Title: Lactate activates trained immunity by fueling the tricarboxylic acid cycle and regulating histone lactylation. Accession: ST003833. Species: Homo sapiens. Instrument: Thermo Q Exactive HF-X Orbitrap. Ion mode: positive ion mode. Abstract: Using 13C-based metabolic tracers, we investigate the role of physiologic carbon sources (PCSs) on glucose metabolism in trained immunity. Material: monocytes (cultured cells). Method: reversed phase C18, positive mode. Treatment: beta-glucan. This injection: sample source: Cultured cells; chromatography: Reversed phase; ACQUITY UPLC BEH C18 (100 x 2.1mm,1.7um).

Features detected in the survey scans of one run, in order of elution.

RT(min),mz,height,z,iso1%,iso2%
10.03,368.1985,8.7e4,-,-,-
10.03,371.1004,4.6e4,-,-,-
10.03,171.0996,2.8e4,-,-,-
10.06,345.2390,2.8e5,1,16,-
10.06,155.1063,7.3e4,-,-,-
10.06,153.1636,5.2e4,-,-,-
10.06,209.1897,4.7e4,-,-,-
10.06,213.1465,4.7e4,-,-,-
10.06,339.2538,3.1e4,-,-,-
10.08,380.7912,3.0e5,-,-,-
10.08,369.2990,2.9e5,-,-,-
10.08,358.8524,2.7e5,3,38,-
10.08,370.2997,1.7e5,-,-,-
10.08,393.2964,1.3e5,-,-,-
10.08,165.1637,9.9e4,-,-,-
10.08,388.3409,7.4e4,-,-,-
10.08,227.0398,6.7e4,-,-,-
10.08,179.1792,6.6e4,-,-,-
10.08,368.3151,6.4e4,-,-,-
10.08,206.9878,3.5e4,-,-,-
10.08,349.1826,3.4e4,-,-,-
10.08,259.1899,3.4e4,-,-,-
10.08,399.3246,3.3e4,-,-,-
10.08,269.2108,3.2e4,-,-,-
10.11,281.2833,3.2e5,1,28,-
10.11,173.9614,3.0e5,-,-,-
10.11,324.2888,2.9e5,-,-,-
10.11,205.0858,2.2e5,-,-,-
10.11,281.2663,1.8e5,1,26,-
10.11,312.3254,1.4e5,-,-,-
10.11,351.2870,1.2e5,-,-,-
10.11,259.0659,1.1e5,-,-,-
10.11,182.9997,1.1e5,-,-,-
10.11,325.3093,7.9e4,-,-,-
10.11,188.0004,6.5e4,-,-,-
10.11,185.1172,6.3e4,-,-,-
10.11,332.2197,6.2e4,-,-,-
10.11,183.1013,5.0e4,-,-,-
10.11,188.1280,4.9e4,-,-,-
10.11,200.2009,4.6e4,-,-,-
10.11,305.2469,4.5e4,-,-,-
10.11,342.3354,4.2e4,-,-,-
10.11,154.1226,3.9e4,-,-,-
10.11,285.2418,3.6e4,-,-,-
10.11,188.1069,3.5e4,-,-,-
10.11,169.0857,3.2e4,-,-,-
10.11,227.1640,3.1e4,-,-,-
10.11,380.3364,2.9e4,-,-,-
10.11,182.9851,2.9e4,-,-,-
10.11,322.9150,2.5e4,-,-,-
10.11,237.0755,2.5e4,-,-,-
10.11,358.3675,2.4e4,-,-,-
10.13,365.1350,2.1e5,1,22,-
10.13,343.1530,1.4e5,-,-,-
10.13,372.2919,9.8e4,-,-,-
10.13,319.2837,3.2e4,-,-,-
10.16,173.1324,2.6e5,-,-,-
10.16,163.1480,2.5e5,-,-,-
10.16,221.1534,2.3e5,-,-,-
10.16,181.1222,2.3e5,-,-,-
10.16,187.1480,2.1e5,-,-,-
10.16,159.1167,1.9e5,-,-,-
10.16,203.1793,1.7e5,-,-,-
10.16,189.1637,1.4e5,-,-,-
10.16,277.2159,1.2e5,-,-,-
10.16,223.1690,1.1e5,-,-,-
10.16,193.1222,9.6e4,-,-,-
10.16,237.1846,9.0e4,-,-,-
10.16,353.3020,8.7e4,-,-,-
10.16,177.1273,7.4e4,-,-,-
10.16,355.3200,6.6e4,-,-,-
10.16,191.1429,6.0e4,-,-,-
10.16,325.3207,3.1e4,-,-,-
10.16,158.0812,2.4e4,-,-,-
10.16,277.0824,2.3e4,-,-,-
10.19,190.0008,3.0e5,-,-,-
10.19,195.1379,2.0e5,-,-,-
10.19,327.3363,1.4e5,1,23,-
10.19,161.0960,1.4e5,-,-,-
10.19,209.1535,1.1e5,-,-,-
10.19,207.1377,1.0e5,-,-,-
10.19,203.1429,9.2e4,-,-,-
10.19,163.1116,6.9e4,-,-,-
10.19,388.2106,4.7e4,-,-,-
10.19,168.9840,4.6e4,-,-,-
10.19,296.2580,4.5e4,-,-,-
10.19,360.1798,3.8e4,-,-,-
10.19,206.1386,3.8e4,-,-,-
10.19,231.1740,3.7e4,-,-,-
10.19,271.2739,2.1e4,-,-,-
10.19,225.1480,1.9e4,-,-,-
10.22,249.1846,2.7e5,-,-,-
10.22,270.2787,2.5e5,-,-,-
10.22,208.0113,1.3e5,-,-,-
10.22,263.2002,1.3e5,-,-,-
10.22,162.0058,1.2e5,-,-,-
10.22,177.1637,9.8e4,-,-,-
10.22,251.2003,9.5e4,-,-,-
10.22,191.1793,8.0e4,-,-,-
10.28,333.2663,2.1e5,-,-,-
